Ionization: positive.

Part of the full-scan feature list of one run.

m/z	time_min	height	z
728.575	17.47	5.7e1	-
684.555	17.47	4.7e1	1
570.421	17.48	7.7e1	1
757.521	17.49	7.6e1	-
838.565	17.49	5.6e1	-
776.529	17.49	4.8e1	-
806.573	17.49	4.4e1	-
758.512	17.49	4.1e1	-
818.573	17.50	1.8e2	1
529.384	17.50	1.5e2	-
489.351	17.50	1.2e2	1
859.592	17.50	7.3e1	1
633.399	17.50	6.2e1	1
775.529	17.50	5.8e1	-
727.482	17.50	4.8e1	-
673.425	17.50	5.3e1	-
713.459	17.50	5.1e1	-
748.441	17.51	6.5e1	-
788.466	17.51	6.1e1	-
828.512	17.51	4.4e1	-
849.537	17.51	4.1e1	-
726.472	17.52	1.2e2	1
686.444	17.52	9.6e1	1
640.528	17.52	4.8e1	-
190.956	17.55	4.5e1	-
552.477	17.55	4.4e1	-
102.073	17.56	4.3e1	-
848.495	17.56	6.5e1	-
234.958	17.56	4.6e1	-
182.187	17.58	9.5e1	-
766.530	17.58	5.9e1	-
342.259	17.59	9.2e1	-
234.962	17.59	4.3e1	-
103.956	17.60	1.6e2	-
105.955	17.60	8.5e1	-
102.090	17.63	8.6e1	-
569.420	17.64	5.1e1	-
929.564	17.64	4.4e1	-
888.525	17.65	6.5e1	-
956.614	17.65	6.4e1	-
529.397	17.67	4.5e1	-
621.263	17.67	4.6e1	1
928.553	17.68	8.5e1	-
956.598	17.70	5.7e1	-
429.368	17.72	1.6e2	-
430.371	17.72	8.0e1	-
929.566	17.72	5.0e1	-
621.274	17.72	5.0e1	-
188.959	17.74	4.2e1	-
650.428	17.81	1.4e2	-
304.889	17.81	1.4e2	-
485.229	17.81	1.4e2	-
797.520	17.81	1.2e2	-
986.496	17.81	1.0e2	-
838.504	17.81	9.3e1	-
773.537	17.81	9.1e1	-
775.540	17.81	8.7e1	-
263.888	17.82	1.9e2	-
394.734	17.82	1.6e2	-
499.738	17.82	1.6e2	-
111.521	17.82	1.5e2	-
526.201	17.82	1.5e2	2
525.202	17.82	1.4e2	2
102.964	17.82	1.3e2	-
478.322	17.82	1.1e2	-
487.250	17.82	1.1e2	-
102.508	17.82	8.7e1	-
276.894	17.82	8.2e1	-
113.016	17.82	8.1e1	-
363.793	17.82	7.8e1	-
545.700	17.82	7.2e1	-
135.972	17.83	1.4e2	-
273.892	17.83	1.3e2	-
248.861	17.83	1.1e2	-
275.891	17.83	7.9e1	-
762.544	17.83	7.3e1	-
595.654	17.83	5.7e1	-
547.203	17.83	5.4e1	-
567.704	17.83	5.2e1	-
444.833	17.83	4.7e1	-
153.960	17.83	9.9e1	-
112.518	17.83	8.7e1	-
238.893	17.83	5.2e1	-
543.702	17.83	4.6e1	-
223.986	17.84	1.6e2	-
195.992	17.84	9.7e1	-
110.977	17.84	8.6e1	-
109.968	17.84	8.4e1	-
153.963	17.84	8.0e1	-
496.239	17.85	1.4e2	2
155.969	17.85	1.0e2	-
105.957	17.85	6.4e1	-
271.885	17.85	5.9e1	-
124.960	17.86	9.3e1	-
108.963	17.87	1.7e2	-
300.886	17.87	7.9e1	-
158.003	17.87	5.6e1	-
176.951	17.88	1.6e2	-
126.969	17.88	1.1e2	-
137.924	17.88	5.3e1	-
110.952	17.88	5.3e1	-
149.989	17.89	1.0e2	-
201.975	17.89	5.2e1	-
132.931	17.89	4.1e1	-
254.887	17.89	4.1e1	-
277.856	17.90	6.4e1	-
241.881	17.90	6.4e1	-
112.962	17.91	9.6e1	-
177.054	17.92	4.4e1	-
271.891	17.93	5.6e1	-
230.873	17.94	4.5e1	-
112.958	17.94	1.0e2	-
294.864	17.94	5.8e1	-
223.988	17.94	4.5e1	-
142.961	17.96	1.9e2	-
248.859	17.96	8.6e1	-
365.787	17.96	4.5e1	-
481.696	17.97	4.9e1	-
110.017	17.98	1.2e2	-
261.874	17.98	1.2e2	-
154.997	17.98	4.9e1	-
404.774	17.98	4.6e1	-
147.937	17.99	9.3e1	-
304.886	17.99	8.4e1	-
147.933	17.99	8.4e1	-
363.781	17.99	7.9e1	-
318.791	17.99	5.9e1	-
306.880	17.99	5.0e1	-
111.969	18.00	1.7e2	-
139.963	18.00	1.5e2	-
241.878	18.00	4.1e1	-
244.863	18.01	6.9e1	-
114.277	18.01	4.8e1	-
297.871	18.01	4.7e1	-
476.700	18.01	4.3e1	-
244.867	18.02	8.2e1	-
405.758	18.02	5.4e1	-
288.884	18.02	5.0e1	-
255.851	18.03	8.4e1	-
303.867	18.03	6.4e1	-
247.860	18.03	6.0e1	-
294.868	18.03	5.7e1	-
131.974	18.03	5.0e1	-
114.222	18.04	8.9e1	-
126.967	18.04	5.1e1	-
403.747	18.05	7.4e1	-
285.890	18.05	6.3e1	-
299.879	18.05	5.3e1	-
479.687	18.05	5.1e1	-
172.956	18.05	4.7e1	-
257.850	18.06	1.4e2	-
478.678	18.06	4.8e1	-
256.853	18.07	1.2e2	-
276.893	18.07	4.9e1	-
501.679	18.07	4.7e1	-
288.889	18.07	4.1e1	-
155.002	18.08	4.8e1	-
130.967	18.09	1.8e2	-
159.967	18.09	1.2e2	-
253.852	18.09	1.1e2	-
298.865	18.09	9.5e1	-
404.751	18.09	6.9e1	-
406.764	18.09	5.3e1	-
593.623	18.09	4.4e1	-
401.743	18.10	7.4e1	-
297.878	18.10	5.6e1	-
277.855	18.10	4.8e1	-
485.733	18.10	4.5e1	-
343.808	18.10	4.4e1	-
302.861	18.10	8.8e1	-
300.871	18.11	1.3e2	-
382.837	18.11	9.5e1	-
407.750	18.11	5.1e1	-
400.742	18.11	4.8e1	-
439.759	18.11	4.7e1	-
304.849	18.12	7.1e1	-
149.936	18.12	6.3e1	-
408.774	18.13	7.1e1	-
405.749	18.13	6.9e1	-
259.851	18.15	1.8e2	-
261.856	18.15	1.1e2	-
399.745	18.15	6.0e1	-
486.734	18.15	5.2e1	-
482.702	18.15	4.7e1	-
145.926	18.15	4.5e1	-
491.743	18.16	4.1e1	-
440.759	18.16	4.3e1	-
382.833	18.17	1.2e2	-
383.833	18.17	9.6e1	-
156.967	18.17	4.8e1	-
339.811	18.17	4.4e1	-
259.853	18.19	1.7e2	-
296.865	18.19	4.6e1	-
342.814	18.19	4.1e1	-
263.860	18.20	6.9e1	-
408.778	18.20	5.5e1	-
378.835	18.21	6.5e1	-
446.759	18.21	4.2e1	-
341.813	18.22	5.1e1	-
487.737	18.23	5.9e1	-
